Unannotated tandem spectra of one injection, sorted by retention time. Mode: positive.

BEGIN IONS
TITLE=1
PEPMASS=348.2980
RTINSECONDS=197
174.1366 9
180.1484 11
189.0624 9
192.1483 10
250.2254 13
268.1263 24
278.2210 18
279.0948 13
320.1848 8
320.3023 25
321.3056 12
346.2060 12
346.2570 18
348.3000 100
END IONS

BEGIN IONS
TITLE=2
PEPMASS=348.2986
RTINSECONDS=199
136.0885 8
183.0706 8
220.0252 8
250.2293 23
251.1158 8
261.0777 9
270.1806 11
277.1343 9
278.2194 12
279.0912 11
287.7104 9
320.3070 23
346.2478 10
348.2981 100
END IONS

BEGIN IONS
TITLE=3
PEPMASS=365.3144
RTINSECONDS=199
134.9740 11
270.0727 8
275.2159 9
285.1503 7
293.2260 10
294.1777 7
295.2352 12
296.1610 7
299.0968 8
301.2210 7
363.2002 8
363.2459 13
363.3088 9
365.3163 100
END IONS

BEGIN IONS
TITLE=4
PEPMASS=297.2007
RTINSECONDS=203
103.0494 4
125.1091 4
138.0316 4
158.0701 4
163.0586 4
167.0990 5
173.1135 5
215.1542 4
225.0575 5
279.1957 4
295.1687 7
295.2227 4
295.6812 4
297.2029 100
END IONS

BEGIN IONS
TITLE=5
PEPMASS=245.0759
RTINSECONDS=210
123.0541 8
126.1311 8
129.1148 8
176.9769 7
178.0244 9
178.0908 9
180.1819 7
185.0989 8
190.0738 7
191.9912 7
221.0954 7
226.0814 7
243.0755 12
245.0761 100
END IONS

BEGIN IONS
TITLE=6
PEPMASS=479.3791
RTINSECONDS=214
105.0758 13
225.2220 11
229.1249 11
232.0263 12
233.1798 13
242.1576 11
288.0817 11
388.1899 12
396.2429 12
445.2672 12
449.3504 11
476.1963 13
476.7541 12
479.3805 100
END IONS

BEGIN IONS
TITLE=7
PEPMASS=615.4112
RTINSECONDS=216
291.1601 15
309.1724 100
310.1761 38
311.2167 50
325.1977 18
327.1892 76
329.1743 27
330.1449 16
330.1727 17
597.4016 34
598.4040 18
613.3033 16
613.3364 19
615.4145 61
END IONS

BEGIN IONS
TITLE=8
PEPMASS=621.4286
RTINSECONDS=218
311.2171 3
315.1892 44
316.1926 9
333.2000 100
334.2023 21
335.2112 5
END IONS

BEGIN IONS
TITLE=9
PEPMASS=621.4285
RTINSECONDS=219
311.2215 2
315.1890 50
316.1919 7
333.2002 100
334.2033 19
335.2097 4
621.4301 3
END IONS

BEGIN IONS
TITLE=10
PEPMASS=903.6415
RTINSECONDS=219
309.1721 33
310.1747 6
327.1830 28
328.1876 6
333.2002 4
345.1929 11
561.3848 6
579.3917 34
580.3965 15
597.4030 30
598.4062 12
615.4131 100
616.4166 36
617.4175 12
END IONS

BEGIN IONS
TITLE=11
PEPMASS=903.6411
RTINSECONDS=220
309.1710 25
310.1712 6
327.1830 33
345.1921 12
561.3903 8
579.3915 34
580.3939 10
581.3976 6
597.4048 31
598.4086 11
615.4149 100
616.4164 29
617.4194 10
619.4016 9
END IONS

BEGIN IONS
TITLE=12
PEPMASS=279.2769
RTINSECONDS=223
139.1221 14
140.1351 6
155.1364 4
185.9039 3
194.9339 3
209.1985 10
210.2041 5
217.2031 4
261.2684 4
270.1186 3
277.1428 4
277.1878 3
277.2703 3
279.2788 100
END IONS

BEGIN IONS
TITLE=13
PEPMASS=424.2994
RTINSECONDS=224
105.0783 5
207.1236 5
311.2160 5
312.2235 8
313.1792 5
349.1285 6
351.2515 4
384.7861 5
412.7832 5
414.2605 5
421.2141 5
422.2356 7
422.3019 7
424.3022 100
END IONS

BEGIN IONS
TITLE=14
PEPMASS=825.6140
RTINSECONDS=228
225.1685 10
321.1474 10
369.2242 10
380.1191 10
409.2202 11
424.3016 100
425.3055 21
426.3037 15
436.6994 11
437.1868 26
438.1910 20
705.9308 10
741.8337 10
823.4861 14
END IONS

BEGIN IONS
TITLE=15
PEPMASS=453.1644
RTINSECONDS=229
166.1617 5
267.0818 5
279.0631 5
363.1913 5
382.1710 7
405.2050 7
412.6853 5
413.0342 5
418.1019 5
450.7191 5
451.1604 5
451.2510 12
451.3256 5
453.1648 100
END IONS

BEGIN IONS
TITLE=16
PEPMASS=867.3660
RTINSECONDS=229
190.0958 6
361.6911 7
437.1956 7
438.1899 7
453.1664 100
454.1709 28
455.1682 11
553.7029 6
581.2390 6
587.1799 6
646.6387 9
710.4122 6
713.7795 6
742.0076 7
END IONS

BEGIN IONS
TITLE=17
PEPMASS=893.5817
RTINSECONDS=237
183.1030 3
293.2139 8
294.2049 4
311.2086 3
440.2812 4
458.2859 100
459.2883 32
460.2917 14
466.2577 3
480.2722 3
481.2934 3
585.1649 2
623.2675 3
893.5768 4
END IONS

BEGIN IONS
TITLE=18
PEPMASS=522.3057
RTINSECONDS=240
324.1533 11
326.2099 10
340.2766 10
369.8624 10
468.2133 14
489.4768 13
492.2733 16
519.3776 17
519.8113 18
519.8220 11
519.8373 18
520.2994 13
520.3406 11
522.3062 100
END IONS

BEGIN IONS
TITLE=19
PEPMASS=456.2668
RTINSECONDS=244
120.0761 11
155.0981 11
182.0836 10
243.1466 11
313.2071 11
350.2037 10
353.6538 10
423.0320 13
446.3178 13
453.2107 14
453.2426 16
454.2849 17
454.3362 14
456.2655 100
END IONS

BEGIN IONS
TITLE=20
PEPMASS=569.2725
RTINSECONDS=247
135.1126 9
176.0484 8
214.9938 9
227.0567 10
318.1329 9
338.1370 9
359.0866 8
393.2491 9
438.2682 9
470.2721 9
509.2473 13
510.2600 16
544.3884 9
569.2753 100
END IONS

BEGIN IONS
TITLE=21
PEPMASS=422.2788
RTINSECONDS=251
157.0536 9
190.1835 7
205.0635 8
246.1916 10
272.2572 8
331.6723 7
352.2029 15
354.2014 22
360.2560 10
383.1832 9
405.2077 9
412.7427 7
420.2093 14
422.2796 100
END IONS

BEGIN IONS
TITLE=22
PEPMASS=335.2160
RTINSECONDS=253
101.9513 5
105.0703 6
179.9724 6
204.1338 8
211.0867 5
244.1222 6
248.0720 5
257.9765 6
283.0736 7
293.0624 5
317.2073 5
333.0995 5
333.1646 9
335.2170 100
END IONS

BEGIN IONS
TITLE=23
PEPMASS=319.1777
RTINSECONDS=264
103.0536 8
105.0663 13
111.1137 7
127.0424 9
141.1240 8
162.9748 12
163.0690 8
179.9601 7
209.1479 7
240.1271 11
243.1747 7
250.2240 7
312.1373 8
319.1764 100
END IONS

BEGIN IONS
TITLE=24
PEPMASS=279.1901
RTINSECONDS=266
137.1330 6
155.1437 7
157.9578 8
162.9686 10
180.1845 7
205.1175 6
217.2001 6
219.1758 6
221.0923 9
239.0672 7
263.2216 7
270.1577 8
277.1178 7
279.1916 100
END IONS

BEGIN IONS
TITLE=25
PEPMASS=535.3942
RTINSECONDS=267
105.0677 8
133.0823 9
213.0956 8
227.2038 7
279.1905 100
280.1911 18
281.2041 15
339.2146 7
343.0893 8
374.2245 8
418.1909 8
422.1774 8
437.2381 9
535.3865 9
END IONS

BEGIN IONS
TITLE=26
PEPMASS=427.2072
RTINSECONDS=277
116.9819 9
179.0296 12
183.1489 9
232.8914 9
275.0609 10
310.0505 9
325.1546 9
348.1362 9
353.7140 12
365.2385 9
389.3048 10
420.2574 9
424.2094 11
427.2091 100
END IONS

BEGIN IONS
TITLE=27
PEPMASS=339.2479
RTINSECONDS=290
116.1330 8
147.0753 8
147.1187 8
153.1224 7
209.9834 9
273.0672 8
285.9574 9
288.0311 9
293.1339 8
302.2166 7
328.1472 7
337.0991 7
337.2313 18
339.2499 100
END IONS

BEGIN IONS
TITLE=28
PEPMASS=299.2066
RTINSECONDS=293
95.0837 8
123.1136 10
162.9699 11
179.9654 8
181.0431 8
183.1774 8
209.1853 8
235.2407 15
237.1078 8
238.0496 8
246.2289 14
253.2502 13
297.3300 8
299.2073 100
END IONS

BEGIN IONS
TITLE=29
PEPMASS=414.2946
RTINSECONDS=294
193.1759 11
229.9602 7
251.1946 8
275.7080 8
299.2103 7
339.2480 11
343.1737 8
357.2148 14
364.7134 10
372.1593 8
394.1419 9
397.3174 8
411.2733 11
414.2950 100
END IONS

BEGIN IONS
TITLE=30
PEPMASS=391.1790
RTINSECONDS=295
105.0686 19
126.0729 9
167.0890 9
177.0536 10
205.2202 9
207.2105 9
235.1993 10
236.2413 9
300.2776 9
356.2911 100
357.2980 33
374.3032 53
375.3059 10
389.2928 11
END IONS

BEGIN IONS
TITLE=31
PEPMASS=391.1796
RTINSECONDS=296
119.0827 8
123.1093 9
134.9485 8
162.1350 9
165.1652 8
258.1410 8
259.2006 13
335.2224 8
346.2854 8
355.1865 13
356.2918 100
357.2963 20
374.3005 32
391.1788 14
END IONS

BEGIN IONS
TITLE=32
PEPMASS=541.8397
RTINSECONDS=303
188.1041 30
232.1211 27
269.2094 38
277.2201 29
302.6765 31
318.1646 27
328.6735 27
391.2464 30
455.2676 26
458.4710 27
477.7693 34
498.4860 28
533.2630 28
541.8395 100
END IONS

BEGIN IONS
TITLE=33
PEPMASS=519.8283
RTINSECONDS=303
124.0760 47
136.0047 49
155.0989 50
232.1280 48
277.1472 50
309.9885 70
370.2246 51
411.1987 53
436.1995 50
455.2598 100
508.8400 54
511.3242 80
518.2744 47
519.8343 57
END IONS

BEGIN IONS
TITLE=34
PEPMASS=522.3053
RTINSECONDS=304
210.1141 6
274.1833 5
321.2363 6
363.1741 7
369.6868 6
427.1850 5
492.9606 6
511.3189 8
511.8101 7
511.8379 8
512.8188 6
519.8284 10
520.3344 19
522.3069 100
END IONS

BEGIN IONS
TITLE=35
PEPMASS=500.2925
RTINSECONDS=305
177.1039 6
178.1171 7
232.1297 7
251.1094 6
258.0770 6
305.9128 6
325.2800 7
433.2354 12
441.4619 6
446.1160 6
459.2774 6
489.8080 6
498.3141 12
500.2935 100
END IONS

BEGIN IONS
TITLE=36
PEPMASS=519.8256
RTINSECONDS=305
165.0856 50
215.1282 47
294.1946 40
354.1743 41
409.7918 38
455.2570 56
455.7598 67
489.2996 40
511.8238 50
517.3460 43
517.3842 53
517.8579 46
518.1768 40
519.8306 100
END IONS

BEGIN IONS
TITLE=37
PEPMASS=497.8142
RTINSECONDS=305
133.0822 35
175.0895 47
177.1093 35
221.1366 27
276.1477 33
348.2325 29
433.2353 54
433.7409 55
444.7583 27
489.2972 59
489.4845 27
489.8164 100
495.2813 28
497.8203 58
END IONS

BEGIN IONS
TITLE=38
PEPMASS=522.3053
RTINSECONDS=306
133.0840 6
186.0234 6
230.1235 6
279.1029 8
304.1820 7
349.3220 7
393.0644 7
455.7614 7
511.3119 6
511.8198 7
519.8250 11
519.8573 11
520.3365 17
522.3076 100
END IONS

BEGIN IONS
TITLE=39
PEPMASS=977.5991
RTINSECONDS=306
166.0821 6
226.9461 10
239.1659 6
340.9213 6
342.9492 5
369.1670 6
376.8782 7
441.2867 6
550.1351 6
642.6615 7
781.7906 5
890.3549 5
909.3170 6
977.6042 100
END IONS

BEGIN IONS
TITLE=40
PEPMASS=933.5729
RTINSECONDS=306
203.0818 5
225.1208 6
234.1780 6
278.1660 6
556.2207 5
601.2576 6
700.8055 5
806.2711 5
834.5927 5
845.3914 6
877.9621 5
930.4655 5
930.6180 7
933.5776 100
END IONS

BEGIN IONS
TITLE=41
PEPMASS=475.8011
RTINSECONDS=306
177.1098 32
199.1302 31
221.1341 37
277.2194 58
296.1612 30
298.1685 36
411.2273 100
411.7277 70
422.2469 36
467.2844 72
467.7852 39
473.2669 43
474.2832 35
475.8060 43
END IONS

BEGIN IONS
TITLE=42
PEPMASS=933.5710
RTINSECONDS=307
219.0639 4
275.0740 3
294.9327 3
531.6335 4
602.2698 4
720.7672 4
771.0035 4
781.7958 4
797.1636 5
841.7316 3
929.6204 6
930.6200 6
931.6260 3
933.5728 100
END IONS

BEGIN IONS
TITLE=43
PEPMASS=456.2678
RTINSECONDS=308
124.0807 5
146.0898 4
155.0967 5
165.0874 5
199.1244 5
210.1133 4
221.0998 4
265.1613 6
389.2121 10
389.7186 8
445.2740 11
451.2556 5
453.7837 9
456.2678 100
END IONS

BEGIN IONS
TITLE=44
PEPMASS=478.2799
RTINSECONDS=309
133.0861 3
276.1528 2
277.2177 3
359.1729 3
411.2285 9
411.7312 8
412.2252 2
467.2935 5
467.7917 5
468.2896 2
468.8013 2
475.8041 7
476.3024 5
478.2810 100
END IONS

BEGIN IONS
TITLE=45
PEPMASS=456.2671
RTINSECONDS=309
177.1095 5
221.1403 7
277.2181 5
389.2121 11
389.7111 5
445.2796 4
445.7758 4
446.2915 3
453.2562 6
453.2878 7
453.7616 7
453.7954 6
454.2917 3
456.2675 100
END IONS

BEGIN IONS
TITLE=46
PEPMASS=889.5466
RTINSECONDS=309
91.0514 2
133.0845 3
279.2204 1
417.2433 1
483.7375 1
601.2824 2
758.0871 1
830.0673 2
869.4252 2
885.5999 6
885.7339 2
886.5861 2
887.6060 2
889.5487 100
END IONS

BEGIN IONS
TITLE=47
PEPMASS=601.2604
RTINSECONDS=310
135.0920 9
137.0142 8
235.1353 8
238.1358 9
262.1442 8
270.9802 8
294.1709 11
319.2169 10
324.1002 8
357.1962 8
488.3509 8
512.7905 8
531.2894 9
601.2621 100
END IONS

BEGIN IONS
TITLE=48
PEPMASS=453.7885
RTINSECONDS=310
165.0923 23
166.0896 36
210.1143 28
232.1284 21
277.2161 26
326.2131 31
387.2339 27
389.2126 100
389.7151 69
390.2202 24
437.2338 19
445.2749 70
445.7757 33
451.2156 21
END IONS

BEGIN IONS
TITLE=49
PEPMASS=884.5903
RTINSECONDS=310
133.0839 18
147.0809 6
165.0901 9
178.1172 6
209.1122 10
231.1813 6
233.1882 37
255.1724 8
277.2159 27
278.2171 9
309.1905 6
624.6248 6
795.0518 6
884.5937 100
END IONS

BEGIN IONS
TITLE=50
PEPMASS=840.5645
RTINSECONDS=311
117.0846 4
133.0835 14
147.0773 7
149.1293 4
165.0881 6
175.0898 4
190.0928 6
233.1880 26
234.1964 4
275.2431 4
277.2141 17
278.2177 8
823.5422 6
840.5680 100
END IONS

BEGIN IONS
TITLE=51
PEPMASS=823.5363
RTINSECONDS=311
133.0824 14
147.0753 9
149.1317 9
175.1018 13
177.1121 15
233.1884 22
235.1302 12
265.1603 14
277.2118 20
321.2435 18
353.2097 9
397.2699 11
712.8378 9
823.5440 100
END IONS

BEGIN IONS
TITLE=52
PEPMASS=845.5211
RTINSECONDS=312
133.0818 1
243.1187 1
824.5406 1
841.5695 3
842.5806 1
845.5248 100
END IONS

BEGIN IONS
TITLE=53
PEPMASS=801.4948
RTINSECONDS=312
185.0738 1
200.1002 1
234.1962 1
274.1339 1
373.1699 1
415.5007 1
524.2750 1
558.2216 1
687.9395 1
797.5440 2
798.5489 2
799.5773 1
799.9639 1
801.4959 100
END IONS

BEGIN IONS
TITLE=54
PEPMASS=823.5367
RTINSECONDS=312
131.0693 12
133.0846 26
135.0780 19
177.1121 23
221.1349 14
233.1860 23
234.1938 17
277.2174 25
353.2161 12
397.2381 18
441.2662 15
819.4722 10
819.5321 13
823.5397 100
END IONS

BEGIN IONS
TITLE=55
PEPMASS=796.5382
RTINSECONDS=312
131.0664 8
133.0846 15
149.0885 3
163.1098 4
165.0940 5
177.1119 6
193.1234 3
233.1879 21
235.1290 6
277.2143 18
278.2183 8
779.5041 6
783.5717 3
796.5410 100
END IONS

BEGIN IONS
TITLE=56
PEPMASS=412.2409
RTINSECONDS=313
121.0628 2
133.0847 3
136.0724 2
165.0883 2
177.1087 1
243.1151 1
277.2107 2
345.1902 2
356.7151 2
401.2430 2
409.2321 5
409.7357 4
410.2614 3
412.2417 100
END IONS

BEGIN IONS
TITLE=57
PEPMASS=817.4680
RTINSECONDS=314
170.0583 3
236.0672 4
265.1207 3
272.2065 3
353.2202 3
366.2359 4
594.3347 4
634.7943 4
667.2427 4
759.4528 4
774.4414 6
774.9993 6
811.3203 4
817.4708 100
END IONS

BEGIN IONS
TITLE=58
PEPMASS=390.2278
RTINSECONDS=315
121.0663 3
137.0469 2
152.0678 2
227.1081 3
233.0695 3
240.1180 2
262.1186 2
287.1370 4
329.2410 2
359.1778 2
387.2196 12
387.7229 7
388.2216 9
390.2293 100
END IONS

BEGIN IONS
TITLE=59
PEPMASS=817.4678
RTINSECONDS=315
105.0352 6
221.1339 7
416.2683 5
543.7673 6
548.9639 6
671.7386 7
738.2441 6
773.4345 17
774.4120 7
788.3322 6
802.4157 5
808.4145 5
815.4585 6
817.4705 100
END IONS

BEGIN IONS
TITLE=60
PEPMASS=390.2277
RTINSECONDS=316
149.0224 2
185.0771 2
243.1188 1
307.8655 1
332.1854 2
334.1998 2
350.6584 2
352.1359 2
371.7602 2
381.2335 2
387.2195 8
387.7242 9
388.2218 4
390.2287 100
END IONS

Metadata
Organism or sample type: Cyanobacteria
Acquired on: maXis
Study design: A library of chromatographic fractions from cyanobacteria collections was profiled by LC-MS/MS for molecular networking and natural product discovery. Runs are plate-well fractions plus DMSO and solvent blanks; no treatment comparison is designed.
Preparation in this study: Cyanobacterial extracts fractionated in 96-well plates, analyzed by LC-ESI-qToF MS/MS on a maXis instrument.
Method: LC-ESI-qToF MS/MS, maXis
Title: Cyanobacteria
Repository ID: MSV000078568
